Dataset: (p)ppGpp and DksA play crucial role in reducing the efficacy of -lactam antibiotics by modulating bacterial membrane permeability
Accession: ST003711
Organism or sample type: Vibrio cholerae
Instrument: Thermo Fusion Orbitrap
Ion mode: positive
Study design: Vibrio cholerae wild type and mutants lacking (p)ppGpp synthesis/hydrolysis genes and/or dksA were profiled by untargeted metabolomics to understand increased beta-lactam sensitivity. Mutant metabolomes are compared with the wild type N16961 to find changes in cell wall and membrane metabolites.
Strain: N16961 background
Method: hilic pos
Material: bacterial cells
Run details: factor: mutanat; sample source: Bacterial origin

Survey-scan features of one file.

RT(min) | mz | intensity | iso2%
0.10 | 870.5195 | 5.1e3 | -
0.13 | 227.1754 | 4.9e3 | -
0.22 | 955.1982 | 6.3e3 | -
0.22 | 102.0340 | 4.9e3 | -
0.25 | 248.1857 | 4.8e3 | -
0.28 | 891.4487 | 5.7e3 | -
0.28 | 310.8474 | 5.5e3 | -
0.28 | 222.7961 | 4.6e3 | -
0.31 | 299.0541 | 6.3e3 | -
0.31 | 532.5325 | 5.0e3 | -
0.31 | 200.1838 | 4.7e3 | -
0.34 | 988.1069 | 5.2e3 | -
0.34 | 242.7948 | 5.2e3 | -
0.37 | 867.4862 | 6.3e3 | -
0.40 | 86.0602 | 5.6e3 | -
0.40 | 89.0598 | 5.0e3 | -
0.43 | 881.4628 | 5.3e3 | -
0.46 | 612.1816 | 6.5e3 | -
0.46 | 184.1808 | 5.5e3 | -
0.46 | 217.1071 | 5.0e3 | -
0.46 | 113.0598 | 4.7e3 | -
0.46 | 144.1383 | 4.6e3 | -
0.49 | 264.2534 | 5.0e3 | -
0.52 | 226.1590 | 5.9e3 | -
0.52 | 302.9047 | 5.6e3 | -
0.52 | 778.8137 | 4.7e3 | -
0.58 | 968.2143 | 5.8e3 | -
0.58 | 447.2420 | 4.9e3 | -
0.58 | 949.2825 | 4.7e3 | -
0.60 | 224.7932 | 5.8e3 | -
0.60 | 933.3075 | 5.3e3 | -
0.60 | 100.0758 | 5.2e3 | -
0.60 | 464.6615 | 5.1e3 | -
0.60 | 343.2246 | 5.0e3 | -
0.60 | 306.3003 | 4.9e3 | -
0.60 | 473.2647 | 4.9e3 | -
0.63 | 760.2205 | 5.6e3 | -
0.63 | 522.5975 | 5.1e3 | -
0.63 | 674.4062 | 5.0e3 | -
0.63 | 218.1540 | 4.9e3 | -
0.63 | 909.3450 | 4.6e3 | -
0.66 | 235.1904 | 6.4e3 | -
0.66 | 932.2718 | 6.0e3 | -
0.66 | 124.9227 | 5.3e3 | -
0.66 | 502.2649 | 5.2e3 | -
0.66 | 204.9276 | 4.8e3 | -
0.69 | 567.5365 | 6.0e3 | -
0.69 | 532.4396 | 4.9e3 | -
0.69 | 141.9128 | 4.8e3 | -
0.69 | 550.6287 | 4.7e3 | -
0.72 | 873.4783 | 7.2e3 | -
0.72 | 199.2057 | 5.6e3 | -
0.72 | 936.2664 | 5.4e3 | -
0.72 | 207.1591 | 5.2e3 | -
0.72 | 351.3299 | 4.7e3 | -
0.72 | 827.6248 | 4.6e3 | -
0.75 | 220.9414 | 6.3e3 | -
0.75 | 371.2560 | 4.9e3 | -
0.75 | 966.2166 | 4.7e3 | -
0.78 | 850.5513 | 5.8e3 | -
0.78 | 108.0809 | 4.9e3 | -
0.78 | 98.0602 | 4.8e3 | -
0.81 | 663.4349 | 4.6e3 | -
0.87 | 663.4537 | 5.7e4 | -
0.90 | 465.2285 | 6.2e4 | -
0.90 | 750.1886 | 4.4e4 | -
0.90 | 357.2403 | 4.4e4 | -
0.90 | 347.3155 | 3.5e4 | -
0.90 | 563.2076 | 2.3e4 | -
0.93 | 592.3727 | 5.7e4 | -
0.93 | 553.2808 | 5.1e4 | -
0.93 | 401.2666 | 4.1e4 | -
0.93 | 708.5170 | 3.5e4 | -
0.96 | 706.5023 | 5.5e4 | -
0.96 | 743.4837 | 5.3e4 | -
0.96 | 603.5350 | 4.5e4 | -
0.96 | 732.5181 | 4.2e4 | -
0.96 | 636.3990 | 3.4e4 | -
0.96 | 589.5188 | 2.8e4 | -
0.96 | 680.4252 | 1.9e4 | -
0.99 | 731.4263 | 6.3e4 | -
0.99 | 777.5390 | 5.7e4 | -
0.99 | 311.2581 | 3.7e4 | -
0.99 | 519.4410 | 3.5e4 | -
0.99 | 741.4668 | 2.3e4 | -
0.99 | 734.4964 | 2.1e4 | -
0.99 | 535.4723 | 1.6e4 | -
0.99 | 493.4249 | 1.3e4 | -
1.08 | 392.8109 | 5.2e4 | -
1.08 | 429.2974 | 5.1e4 | -
1.08 | 430.2097 | 4.9e4 | -
1.08 | 540.6977 | 4.9e4 | -
1.08 | 96.1583 | 4.5e4 | -
1.08 | 512.1927 | 2.6e4 | -
1.11 | 445.2926 | 5.5e4 | -
1.11 | 292.2021 | 3.9e4 | -
1.11 | 809.5404 | 3.7e4 | -
1.11 | 401.2672 | 3.7e4 | -
1.14 | 732.5466 | 6.1e4 | -
1.14 | 374.2440 | 5.5e4 | -
1.14 | 531.2583 | 5.4e4 | -
1.14 | 664.4627 | 4.7e4 | -
1.14 | 488.3010 | 4.4e4 | -
1.14 | 540.0289 | 3.7e4 | -
1.17 | 431.2070 | 6.1e4 | -
1.17 | 515.2639 | 5.8e4 | -
1.17 | 297.1333 | 4.7e4 | -
1.17 | 269.1285 | 3.4e4 | -
1.17 | 300.1993 | 3.4e4 | -
1.20 | 770.0485 | 6.2e4 | -
1.20 | 483.3065 | 5.6e4 | -
1.20 | 712.0068 | 5.4e4 | -
1.20 | 548.3745 | 3.9e4 | -
1.20 | 563.2654 | 3.6e4 | -
1.20 | 353.2224 | 3.2e4 | -
1.20 | 456.7933 | 2.7e4 | -
1.20 | 332.2069 | 1.9e4 | -
1.23 | 755.5298 | 5.4e4 | -
1.23 | 563.0686 | 5.2e4 | -
1.23 | 577.7440 | 4.8e4 | -
1.23 | 447.2506 | 4.7e4 | -
1.23 | 313.2738 | 4.7e4 | -
1.23 | 592.7541 | 4.3e4 | -
1.23 | 464.2282 | 4.1e4 | -
1.23 | 813.5728 | 3.9e4 | -
1.23 | 123.0805 | 3.0e4 | -
1.23 | 539.3840 | 2.2e4 | -
1.23 | 213.8472 | 1.8e4 | -
1.23 | 309.2274 | 1.6e4 | -
1.23 | 267.1592 | 1.3e4 | -
1.26 | 406.7853 | 5.8e4 | -
1.26 | 345.1311 | 5.2e4 | -
1.26 | 357.1310 | 3.5e4 | -
1.26 | 636.7801 | 3.1e4 | -
1.29 | 332.2796 | 3.4e4 | -
1.31 | 748.5126 | 4.6e4 | -
1.31 | 712.4892 | 3.7e4 | -
1.31 | 746.4968 | 3.5e4 | -
1.31 | 764.4030 | 2.1e4 | -
1.34 | 244.1907 | 4.2e4 | -
1.34 | 525.3534 | 4.1e4 | -
1.34 | 604.5271 | 3.8e4 | -
1.34 | 599.3783 | 3.7e4 | -
1.34 | 680.4863 | 3.3e4 | -
1.34 | 226.1801 | 3.1e4 | -
1.34 | 787.5264 | 3.0e4 | -
1.34 | 318.1914 | 3.0e4 | -
1.34 | 872.5432 | 2.9e4 | -
1.34 | 703.4526 | 2.8e4 | -
1.34 | 620.0809 | 2.7e4 | -
1.34 | 758.4977 | 2.6e4 | -
1.34 | 390.2485 | 2.4e4 | -
1.34 | 561.3635 | 2.2e4 | -
1.34 | 265.1960 | 2.0e4 | -
1.34 | 844.5110 | 2.0e4 | -
1.37 | 374.3629 | 6.5e4 | -
1.37 | 562.3433 | 6.3e4 | -
1.37 | 672.4089 | 6.1e4 | -
1.37 | 540.3301 | 5.2e4 | -
1.37 | 694.9234 | 5.1e4 | -
1.37 | 645.9369 | 4.7e4 | -
1.37 | 315.1340 | 4.7e4 | -
1.37 | 409.2827 | 4.2e4 | -
1.37 | 453.2094 | 3.9e4 | -
1.37 | 365.1572 | 3.9e4 | -
1.37 | 413.3373 | 3.8e4 | -
1.37 | 660.8605 | 3.7e4 | -
1.37 | 430.9607 | 3.5e4 | -
1.37 | 518.3172 | 3.5e4 | -
1.37 | 497.2358 | 3.5e4 | -
1.37 | 541.2620 | 3.5e4 | -
1.37 | 230.2479 | 3.5e4 | -
1.37 | 682.8736 | 3.4e4 | -
1.37 | 504.8499 | 3.3e4 | -
1.37 | 585.2881 | 3.2e4 | -
1.37 | 572.8079 | 3.1e4 | -
1.37 | 409.1834 | 2.9e4 | -
1.37 | 616.8340 | 2.8e4 | -
1.37 | 638.8473 | 2.8e4 | -
1.37 | 704.8866 | 2.6e4 | -
1.37 | 594.8210 | 2.6e4 | -
1.37 | 362.7591 | 2.5e4 | -
1.37 | 550.7946 | 2.3e4 | -
1.37 | 834.5493 | 2.2e4 | -
1.37 | 496.3040 | 2.2e4 | -
1.37 | 372.2744 | 2.1e4 | -
1.37 | 387.3218 | 1.9e4 | -
1.37 | 555.3649 | 1.8e4 | -
1.37 | 344.2543 | 1.5e4 | -
1.37 | 842.4945 | 1.2e4 | -
1.40 | 300.2018 | 5.2e4 | -
1.40 | 321.1310 | 3.4e4 | -
1.43 | 470.3702 | 3.9e4 | -
1.43 | 624.4809 | 3.5e4 | -
1.43 | 239.1489 | 3.4e4 | -
1.43 | 277.1048 | 2.9e4 | -
1.43 | 475.3257 | 2.6e4 | -
1.43 | 357.2862 | 1.8e4 | -
1.43 | 200.0230 | 1.1e4 | -
1.43 | 196.9524 | 9.7e3 | -
1.46 | 604.3835 | 6.0e4 | -
1.46 | 511.3968 | 5.3e4 | -
1.46 | 362.2415 | 2.7e4 | -
1.46 | 138.9384 | 2.3e4 | -
1.46 | 158.0125 | 2.3e4 | -
1.46 | 136.0618 | 2.3e4 | -
1.46 | 245.1860 | 2.1e4 | -
1.46 | 385.3173 | 2.0e4 | -
1.46 | 583.4543 | 1.8e4 | -
1.46 | 249.1574 | 1.6e4 | -
1.46 | 588.4099 | 1.6e4 | -
1.46 | 143.1179 | 1.1e4 | -
1.46 | 764.5434 | 9.2e3 | -
1.46 | 94.9297 | 7.9e3 | -
1.46 | 209.1649 | 7.7e3 | -
1.46 | 341.2568 | 6.9e3 | -
1.46 | 792.5958 | 5.6e3 | -
1.49 | 195.1227 | 6.0e4 | -
1.49 | 233.0786 | 4.3e4 | -
1.49 | 165.0509 | 3.7e4 | -
1.49 | 313.2140 | 3.2e4 | -
1.49 | 470.5792 | 2.8e4 | -
1.49 | 173.1285 | 2.3e4 | -
1.49 | 271.1307 | 1.5e4 | -
1.49 | 558.4885 | 1.5e4 | -
1.49 | 138.0914 | 1.4e4 | -
1.49 | 248.7814 | 1.1e4 | -
1.49 | 142.0350 | 7.7e3 | -
1.49 | 164.9351 | 7.7e3 | -
1.49 | 530.5351 | 7.3e3 | -
1.49 | 632.4212 | 6.7e3 | -
1.49 | 564.4808 | 5.7e3 | -
1.49 | 231.1817 | 4.8e3 | -
1.52 | 336.6907 | 5.8e4 | -
1.52 | 296.1354 | 5.0e4 | -
1.52 | 234.9172 | 3.4e4 | -
1.52 | 486.5532 | 2.8e4 | -
1.52 | 484.5559 | 2.7e4 | -
1.52 | 488.5505 | 1.8e4 | -
1.52 | 452.6078 | 1.0e4 | -
1.52 | 482.5586 | 1.0e4 | -
1.52 | 421.6685 | 9.9e3 | -
1.52 | 526.5404 | 8.9e3 | -
1.52 | 380.6727 | 8.7e3 | -
1.52 | 616.4473 | 7.8e3 | -
1.52 | 604.4677 | 7.7e3 | -
1.52 | 456.6025 | 7.0e3 | -
1.52 | 283.2246 | 6.6e3 | -
1.52 | 184.1445 | 6.2e3 | -
1.52 | 974.1307 | 6.0e3 | -
1.52 | 910.3815 | 4.8e3 | -
1.52 | 133.0860 | 4.6e3 | -
1.55 | 189.0524 | 2.7e4 | -
1.55 | 124.0524 | 2.5e4 | -
1.55 | 396.6466 | 2.4e4 | -
1.55 | 544.5117 | 2.0e4 | -
1.55 | 299.1984 | 1.9e4 | -
1.55 | 188.8252 | 1.8e4 | -
1.55 | 159.1129 | 1.8e4 | -
1.55 | 116.8910 | 1.5e4 | -
1.55 | 472.5765 | 1.5e4 | -
1.55 | 394.2834 | 1.5e4 | -
1.55 | 618.4444 | 1.4e4 | -
1.55 | 289.1412 | 1.3e4 | -
1.55 | 694.3744 | 9.2e3 | -
1.55 | 636.4154 | 9.0e3 | -
1.55 | 119.0605 | 8.5e3 | -
1.55 | 220.9016 | 8.2e3 | -
1.55 | 79.9899 | 7.8e3 | -
1.55 | 197.0687 | 7.7e3 | -
1.55 | 202.1074 | 7.7e3 | -
1.55 | 768.3068 | 6.6e3 | -
1.55 | 304.7427 | 6.5e3 | -
1.55 | 199.1693 | 6.5e3 | -
1.55 | 490.5479 | 6.5e3 | -
1.55 | 710.3482 | 6.1e3 | -
1.55 | 622.4390 | 6.0e3 | -
1.55 | 315.2531 | 5.5e3 | -
1.55 | 222.7961 | 4.8e3 | -
1.58 | 260.7609 | 5.3e4 | -
1.58 | 412.6206 | 3.2e4 | -
1.58 | 264.7554 | 2.8e4 | -
1.58 | 186.8283 | 2.7e4 | -
1.58 | 151.0965 | 2.3e4 | -
1.58 | 322.7140 | 2.3e4 | -
1.58 | 139.9147 | 2.1e4 | -
1.58 | 560.4858 | 2.0e4 | -
1.58 | 122.9246 | 1.9e4 | -
1.58 | 408.6261 | 1.8e4 | -
1.58 | 542.5145 | 1.8e4 | -
1.58 | 96.9219 | 1.7e4 | -
1.58 | 289.7772 | 1.5e4 | -
1.58 | 340.6855 | 1.5e4 | -
1.58 | 466.5845 | 1.2e4 | -
1.58 | 454.6050 | 1.2e4 | -
1.58 | 347.7358 | 1.2e4 | -
1.58 | 620.4417 | 1.1e4 | -
1.58 | 450.3521 | 1.1e4 | -
1.58 | 378.6752 | 1.1e4 | -
1.58 | 721.5066 | 1.1e4 | -
1.58 | 528.5378 | 1.0e4 | -
1.58 | 511.5751 | 9.4e3 | -
1.58 | 324.7115 | 8.8e3 | -
1.58 | 602.4705 | 8.7e3 | -
1.58 | 123.0388 | 8.6e3 | -
1.58 | 513.5724 | 8.5e3 | -
1.58 | 236.9154 | 8.0e3 | -
1.58 | 280.0968 | 7.9e3 | -
1.58 | 109.0761 | 7.7e3 | -
1.58 | 585.5075 | 7.5e3 | -
1.58 | 571.5308 | 7.1e3 | -
1.58 | 600.4732 | 6.3e3 | -
1.58 | 676.4032 | 6.3e3 | -
1.58 | 450.6108 | 5.9e3 | -
1.58 | 678.4004 | 5.4e3 | -
1.58 | 645.4637 | 5.3e3 | -
1.58 | 272.1970 | 4.8e3 | -
1.61 | 262.7580 | 5.7e4 | -
1.61 | 338.6880 | 3.8e4 | -
1.61 | 334.6935 | 3.7e4 | -
1.61 | 410.6233 | 3.7e4 | -
1.61 | 320.7168 | 3.3e4 | -
1.61 | 394.6493 | 2.9e4 | -
1.61 | 69.0449 | 2.7e4 | -
1.61 | 468.5818 | 2.4e4 | -
1.61 | 244.7869 | 2.4e4 | -
1.61 | 231.0993 | 2.4e4 | -
1.61 | 218.9433 | 1.9e4 | -
1.61 | 287.7798 | 1.9e4 | -
1.61 | 363.7098 | 1.7e4 | -
1.61 | 546.5090 | 1.6e4 | -
1.61 | 414.6181 | 1.6e4 | -
1.61 | 398.6440 | 1.3e4 | -
1.61 | 361.7125 | 1.3e4 | -
1.61 | 437.6424 | 1.3e4 | -
1.61 | 120.9663 | 1.1e4 | -
1.61 | 213.8473 | 1.1e4 | -
1.61 | 692.3770 | 9.6e3 | -
1.61 | 345.7385 | 9.5e3 | -
1.61 | 271.8060 | 9.2e3 | -
1.61 | 537.2598 | 9.0e3 | -
1.61 | 439.6397 | 8.7e3 | -
1.61 | 505.1836 | 8.7e3 | -
1.61 | 297.2400 | 8.3e3 | -
1.61 | 430.2438 | 8.0e3 | -
1.61 | 365.7074 | 7.8e3 | -
1.61 | 497.5982 | 7.5e3 | -
1.61 | 423.6657 | 7.1e3 | -
1.61 | 548.5063 | 7.1e3 | -
1.61 | 419.6712 | 6.5e3 | -
1.61 | 409.2718 | 6.4e3 | -
1.61 | 474.5740 | 5.8e3 | -
1.61 | 116.0166 | 5.4e3 | -
1.61 | 215.8446 | 5.3e3 | -
1.61 | 273.8032 | 5.2e3 | -
1.61 | 306.2428 | 4.9e3 | -
1.64 | 114.8939 | 4.1e4 | -
1.64 | 246.7840 | 2.5e4 | -
1.64 | 318.7196 | 2.4e4 | -
1.64 | 392.6519 | 1.6e4 | -
1.64 | 562.4831 | 1.6e4 | -
1.64 | 416.2221 | 8.6e3 | -
1.64 | 297.1388 | 7.3e3 | -
1.64 | 908.3842 | 7.0e3 | -
1.64 | 376.6781 | 6.8e3 | -
1.64 | 252.1806 | 6.8e3 | -
1.64 | 929.3135 | 6.6e3 | -
1.64 | 98.9189 | 6.4e3 | -
1.64 | 381.2174 | 6.3e3 | -
1.64 | 118.1227 | 5.6e3 | -
1.67 | 358.3681 | 2.8e4 | -
1.67 | 838.6432 | 2.3e4 | -
1.67 | 861.5697 | 2.1e4 | -
1.67 | 845.5957 | 1.6e4 | -
1.67 | 859.5726 | 1.6e4 | -
1.67 | 880.5019 | 1.5e4 | -
1.67 | 843.5988 | 1.5e4 | -
1.67 | 864.5284 | 1.4e4 | -
1.67 | 882.4996 | 1.4e4 | -
1.67 | 663.4539 | 1.3e4 | -
1.67 | 866.5252 | 1.2e4 | -
1.67 | 885.4574 | 1.1e4 | -
1.67 | 901.4314 | 1.1e4 | -
1.67 | 887.4542 | 1.0e4 | -
1.67 | 857.5756 | 1.0e4 | -
1.67 | 903.4286 | 1.0e4 | -
1.67 | 863.5675 | 1.0e4 | -
1.67 | 525.6882 | 1.0e4 | -
1.67 | 868.5224 | 9.9e3 | -
1.67 | 878.5055 | 9.1e3 | -
1.67 | 170.8544 | 8.6e3 | -
1.67 | 357.3556 | 8.3e3 | -
1.67 | 884.4966 | 8.2e3 | -
1.67 | 178.0355 | 6.9e3 | -
1.67 | 413.2172 | 6.4e3 | -
1.67 | 862.5308 | 6.4e3 | -
1.67 | 318.1913 | 6.2e3 | -
1.67 | 556.2754 | 6.0e3 | -
1.67 | 368.2416 | 5.9e3 | -
1.67 | 172.8514 | 5.1e3 | -
